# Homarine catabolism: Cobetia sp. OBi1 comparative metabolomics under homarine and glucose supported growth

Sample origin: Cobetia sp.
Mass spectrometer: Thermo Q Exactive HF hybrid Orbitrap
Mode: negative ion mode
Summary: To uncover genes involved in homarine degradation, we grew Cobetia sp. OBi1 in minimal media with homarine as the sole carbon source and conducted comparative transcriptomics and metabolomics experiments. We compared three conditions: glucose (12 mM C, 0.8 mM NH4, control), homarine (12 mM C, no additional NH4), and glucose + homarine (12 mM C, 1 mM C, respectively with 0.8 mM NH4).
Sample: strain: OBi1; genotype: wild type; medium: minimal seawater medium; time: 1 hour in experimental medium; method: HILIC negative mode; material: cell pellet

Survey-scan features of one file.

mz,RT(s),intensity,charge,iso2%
95.979,542,5.1e5,-,-
94.924,543,7.4e5,-,-
106.040,544,2.8e6,-,-
83.024,544,7.5e5,-,-
74.939,550,4.4e5,-,-
318.061,551,2.2e6,1,32
282.085,551,2.1e6,1,1
323.046,551,7.1e5,1,35
287.070,551,6.5e5,1,-
94.924,554,7.4e5,-,-
92.927,557,1.1e6,-,-
94.924,559,7.5e5,-,-
61.996,560,3.1e5,-,-
96.969,565,5.0e7,1,38
248.052,566,6.7e5,-,-
80.964,566,4.2e5,-,-
61.987,567,1.1e7,-,-
195.054,567,1.3e6,-,-
246.057,567,4.4e5,-,-
141.066,568,1.4e8,1,-
177.043,568,3.4e7,1,34
159.077,568,1.7e7,1,-
215.017,568,3.4e6,-,-
142.063,568,1.1e6,1,-
98.973,570,4.6e5,-,-
213.020,571,5.0e6,1,-
217.014,571,6.5e5,1,-
117.066,571,5.5e5,-,-
197.051,571,4.6e5,-,-
106.040,572,3.6e6,1,-
94.924,572,7.3e5,-,-
107.035,572,6.5e5,-,-
132.056,572,4.2e5,-,-
145.051,572,3.2e5,-,-
92.024,572,3.1e5,-,-
199.025,572,3.0e5,-,-
74.939,573,9.0e5,-,-
184.007,573,3.6e5,-,-
80.974,574,5.3e5,-,-
251.077,574,4.9e5,-,-
112.998,574,4.2e5,-,-
89.968,576,4.1e5,-,-
167.020,577,4.7e5,-,-
74.939,579,1.1e6,-,-
94.924,579,8.5e5,-,-
201.088,580,4.7e5,1,-
70.945,581,6.6e6,-,-
72.942,581,5.2e6,-,-
195.976,581,8.0e5,-,-
193.979,581,5.8e5,-,-
197.973,581,4.0e5,-,-
144.969,581,3.2e5,-,-
140.975,582,9.4e5,-,-
142.972,582,8.9e5,-,-
87.971,582,8.8e5,-,-
89.969,582,5.6e5,-,-
125.945,582,3.0e5,-,-
123.948,582,3.0e5,-,-
136.862,587,3.5e5,-,-
134.864,588,8.3e5,-,-
175.061,589,3.1e6,1,1
94.924,589,7.7e5,-,-
132.867,590,1.2e6,-,-
330.919,590,4.3e5,1,42
92.927,591,1.2e6,-,-
95.979,591,4.4e5,-,-
245.043,592,4.2e6,1,2
215.032,594,2.4e6,1,35
130.956,594,9.7e5,-,-
160.061,594,3.2e5,-,-
208.934,595,3.8e6,-,-
210.931,595,1.5e6,-,-
167.836,595,7.3e5,-,-
209.934,595,3.5e5,-,-
169.833,596,8.4e5,-,-
171.831,596,4.0e5,-,-
286.912,598,6.7e5,-,-
123.901,602,5.5e5,-,-
118.050,605,1.6e6,1,-
166.054,606,6.2e5,-,-
61.987,608,2.6e6,-,-
128.032,613,1.3e6,1,5
232.925,614,4.2e5,-,-
172.957,618,3.4e6,-,-
154.947,618,9.6e5,-,-
173.957,618,3.6e5,-,-
61.987,620,3.3e6,-,-
80.964,621,1.4e6,-,-
109.040,622,4.7e5,1,-
91.029,622,2.9e5,-,-
61.987,623,3.6e6,-,-
83.024,623,8.1e5,1,-
116.927,623,5.3e5,-,-
115.003,623,4.9e5,1,-
277.087,623,3.1e5,1,-
71.013,624,7.8e5,-,-
107.035,624,6.9e5,1,-
113.023,624,5.1e5,-,-
215.032,629,2.8e6,-,-
217.029,629,9.8e5,1,-
344.183,629,3.3e5,1,-
101.023,630,8.3e5,-,-
242.052,631,6.1e5,1,-
359.120,631,4.9e5,1,-
237.062,632,6.8e5,-,-
61.987,634,3.2e6,-,-
195.050,637,4.9e7,1,1
75.008,637,3.9e5,-,-
399.095,638,2.5e6,1,4
391.110,638,2.4e6,1,3
398.099,638,5.8e5,-,-
145.051,638,3.9e5,-,-
463.131,641,8.6e6,1,4
471.116,641,5.3e5,1,-
83.024,642,9.7e5,-,-
89.023,642,7.0e5,-,-
109.040,642,6.3e5,-,-
65.013,642,3.5e5,-,-
88.039,643,2.1e6,1,-
267.072,644,1.5e8,1,2
535.152,644,1.7e7,1,5
61.996,644,7.2e5,-,-
123.901,644,5.6e5,-,-
557.134,644,4.8e5,1,-
289.054,645,6.8e5,-,-
61.001,645,6.0e5,-,-
91.058,645,5.7e5,-,-
241.012,646,8.6e5,1,-
127.050,647,8.8e5,1,-
145.061,649,1.8e7,1,-
128.034,650,9.8e5,-,-
447.136,652,6.3e5,-,-
165.019,654,2.2e6,1,-
121.028,654,8.1e5,-,-
118.050,654,4.6e5,-,-
441.038,655,4.0e5,1,-
161.045,656,7.9e5,1,-
325.125,656,7.4e5,1,-
179.055,657,9.2e5,-,-
87.008,657,3.8e5,-,-
319.027,657,3.4e5,-,-
71.013,658,1.4e6,1,-
113.023,658,1.1e6,1,-
101.023,658,9.9e5,1,-
143.034,658,5.5e5,-,-
359.120,658,3.4e5,1,-
106.040,658,3.5e6,1,-
107.035,658,1.1e6,-,-
89.023,658,8.5e5,1,-
109.040,658,7.8e5,1,-
132.056,658,5.9e5,-,-
91.029,658,4.2e5,-,-
145.051,658,3.2e5,-,-
92.024,658,3.1e5,-,-
120.056,658,3.0e5,-,-
215.032,659,3.3e6,1,33
61.987,659,2.9e6,-,-
141.066,659,5.1e5,-,-
208.934,659,4.2e5,-,-
94.979,660,3.5e7,1,4
242.052,660,4.2e5,-,-
337.126,661,1.3e6,-,-
337.113,661,4.1e5,1,-
157.061,663,3.2e7,1,1
95.979,663,1.9e6,-,-
76.969,663,1.6e6,-,-
135.944,664,7.2e5,-,-
331.027,664,7.2e5,1,-
662.102,668,4.9e5,1,-
172.957,669,3.3e6,-,-
154.947,669,9.7e5,-,-
104.034,670,9.1e5,1,-
173.957,670,3.5e5,1,-
232.925,670,3.1e5,-,-
267.072,675,4.7e6,1,2
141.066,675,3.4e6,-,-
61.987,675,2.7e6,-,-
215.032,675,1.0e6,-,-
80.916,675,7.7e5,-,-
78.918,675,6.6e5,-,-
132.867,675,4.7e5,-,-
217.030,675,4.1e5,-,-
134.864,675,3.1e5,-,-
188.056,677,1.3e7,1,1
144.066,677,4.7e5,1,-
320.011,678,5.9e5,1,8
241.012,678,3.6e5,-,-
214.048,681,5.8e6,1,-
61.001,682,4.6e5,-,-
137.940,683,3.0e5,-,-
168.027,685,1.1e6,-,-
61.996,685,8.1e5,-,-
74.024,685,4.3e5,-,-
61.001,686,6.1e5,-,-
146.045,687,2.0e8,1,1
102.055,687,2.2e7,1,-
315.081,687,1.4e6,1,-
147.042,687,7.0e5,-,-
129.018,687,3.2e5,-,-
128.034,688,2.6e7,1,1
293.099,688,6.7e5,1,-
267.072,690,4.7e6,-,-
141.066,690,2.5e6,-,-
61.997,690,7.4e5,-,-
78.918,690,4.3e5,-,-
96.959,690,3.9e5,-,-
98.966,691,2.1e6,-,-
255.233,693,7.1e5,1,-
283.264,693,4.7e5,1,-
353.149,693,2.3e6,-,-
500.202,693,1.5e6,1,6
296.038,693,7.3e5,1,-
352.146,694,3.4e5,-,-
110.984,696,5.2e5,-,-
61.002,696,3.3e5,-,-
83.024,697,1.1e6,-,-
217.083,697,7.3e5,-,-
98.024,698,4.1e5,-,-
205.159,698,3.7e5,1,-
218.067,699,2.9e6,1,-
200.056,699,1.4e6,1,-
212.075,700,7.9e7,1,4
118.050,700,3.7e5,-,-
305.996,701,3.2e5,-,-
132.029,703,1.9e7,1,1
115.003,703,3.0e5,-,-
88.039,704,1.9e6,1,-
287.050,704,3.1e5,1,-
96.976,705,8.9e5,-,-
174.088,706,7.4e5,1,-
154.011,706,3.1e5,-,-
131.082,707,6.5e5,1,-
91.029,707,4.1e5,-,-
61.987,708,2.1e6,-,-
132.056,708,4.8e5,1,-
116.927,711,4.4e5,-,-
300.049,711,3.0e5,1,-
268.086,713,4.8e5,1,-
172.957,717,3.0e6,-,-
154.947,717,7.7e5,-,-
116.927,717,4.5e5,-,-
173.957,717,3.2e5,1,-
171.006,718,1.9e6,1,-
274.105,721,5.3e5,1,-
267.072,723,5.9e5,-,-
141.066,723,5.7e5,-,-
129.018,724,2.2e6,1,-
147.029,725,1.5e7,1,1
77.053,725,2.9e5,-,-
73.028,727,6.8e5,-,-
103.039,727,3.8e5,-,-
99.008,727,3.0e5,-,-
117.018,728,1.3e7,1,1
121.043,728,9.3e6,1,1
323.029,729,6.9e5,1,-
171.015,731,1.3e6,1,4
61.987,732,2.4e6,-,-
80.964,732,1.6e6,-,-
157.015,732,8.2e5,-,-
210.059,732,3.4e5,-,-
606.075,734,4.6e5,1,-
276.989,735,5.9e5,-,-
145.013,736,3.9e6,1,1
101.023,736,1.3e6,-,-
353.149,742,3.2e6,1,-
352.146,743,3.8e5,-,-
128.034,744,1.4e6,-,-
61.987,746,1.9e6,-,-
96.976,746,6.4e5,-,-
96.976,754,5.5e5,-,-
103.003,755,2.9e5,-,-
115.003,757,6.6e5,-,-
116.927,757,5.4e5,-,-
165.019,758,1.1e6,1,-
96.976,759,5.6e5,-,-
133.013,763,8.6e6,1,1
115.003,763,9.0e5,1,-
61.987,764,1.7e6,-,-
83.024,764,1.4e6,-,-
259.023,767,8.2e5,1,-
389.168,770,2.9e5,1,-
482.102,776,6.7e5,1,10
289.033,778,4.5e5,1,-
61.987,783,2.0e6,-,-
96.976,783,5.1e5,-,-
98.966,784,3.8e5,-,-
134.894,784,3.5e5,-,-
106.040,785,3.8e6,-,-
107.035,785,1.1e6,1,-
91.029,785,6.0e5,-,-
145.051,785,5.2e5,1,-
92.024,785,4.6e5,-,-
65.013,785,4.4e5,-,-
136.051,785,3.5e5,-,-
82.040,785,3.1e5,-,-
565.048,786,4.4e5,1,-
175.035,794,1.1e6,1,-
132.029,795,7.5e5,1,-
96.959,798,3.0e5,-,-
96.976,805,4.8e5,-,-
259.023,806,1.2e6,1,-
171.991,807,2.1e6,-,-
61.987,808,1.7e6,-,-
275.089,810,3.9e6,1,2
297.071,810,3.1e5,1,-
137.040,810,3.0e5,-,-
116.927,817,7.3e5,-,-
96.976,818,4.2e5,-,-
189.088,819,1.2e6,-,-
61.987,823,1.8e6,-,-
205.035,825,8.3e5,-,-
270.926,826,3.3e5,-,-
184.985,826,3.3e5,-,-
88.987,828,2.3e6,-,-
140.976,831,2.8e6,-,-
65.013,831,6.4e5,-,-
95.983,832,1.4e6,-,-
84.008,832,5.8e5,-,-
254.894,832,4.4e5,-,-
198.919,832,4.4e5,-,-
96.870,832,3.3e5,-,-
131.035,832,3.2e5,-,-
97.206,833,6.5e5,-,-
294.891,833,5.8e5,-,-
145.051,833,5.1e5,-,-
157.051,833,3.2e5,-,-
114.935,833,3.2e5,-,-
96.959,834,1.0e9,1,5
194.927,834,1.5e8,1,9
97.958,834,8.0e6,-,-
79.956,834,2.5e6,-,-
176.916,834,2.2e6,-,-
174.937,834,1.0e6,-,-
505.856,834,5.3e5,-,-
620.851,834,4.9e5,-,-
215.074,834,4.0e5,-,-
81.952,834,3.3e5,-,-
87.044,834,3.2e5,-,-
227.073,834,3.0e5,-,-
292.895,835,3.8e6,-,-
97.963,835,1.7e6,-,-
390.862,835,4.7e5,-,-
448.916,835,4.2e5,-,-
123.901,835,4.2e5,-,-
93.033,835,3.6e5,-,-
62.996,836,8.5e6,-,-
195.926,836,2.5e6,-,-
96.977,836,1.5e6,-,-
61.001,836,7.1e5,-,-
314.877,836,5.2e5,-,-
314.865,836,3.1e5,-,-
407.889,836,2.9e5,-,-
213.074,837,3.5e5,-,-
216.909,838,1.9e6,-,-
100.959,838,4.4e5,-,-
101.060,838,2.9e5,-,-
96.976,839,1.6e6,-,-
96.712,839,6.0e5,-,-
98.024,839,3.0e5,-,-
61.995,840,1.1e7,-,-
61.987,840,3.8e6,-,-
98.966,840,5.9e5,-,-
97.207,840,5.2e5,-,-
95.951,840,3.5e5,-,-
128.034,841,1.4e6,-,-
61.001,841,8.1e5,-,-
106.040,842,9.3e6,-,-
107.035,842,2.6e6,-,-
109.040,842,1.9e6,-,-
145.051,842,1.3e6,-,-
132.056,842,1.0e6,-,-
91.029,842,9.8e5,-,-
131.035,842,8.1e5,-,-
176.997,842,7.5e5,-,-
92.024,842,6.8e5,-,-
120.056,842,6.7e5,-,-
148.051,842,5.8e5,-,-
134.035,842,5.7e5,-,-
121.051,842,4.7e5,-,-
118.040,842,4.7e5,-,-
122.035,842,4.4e5,-,-
171.067,842,4.0e5,-,-
124.051,842,3.1e5,-,-
95.024,842,3.0e5,-,-
97.009,843,4.5e5,-,-
68.013,843,4.1e5,-,-
96.909,844,3.0e5,-,-
158.007,845,5.6e5,-,-
118.941,847,8.3e5,-,-
96.942,847,5.8e5,-,-
61.987,848,3.2e6,-,-
246.062,854,4.0e5,1,-
344.030,856,4.1e5,-,-
61.987,860,1.6e6,-,-
191.019,861,6.7e6,1,1
111.008,861,4.5e5,1,-
96.976,868,3.0e5,-,-
254.991,869,6.5e5,1,-
61.987,876,1.7e6,-,-
194.927,878,1.1e6,-,-
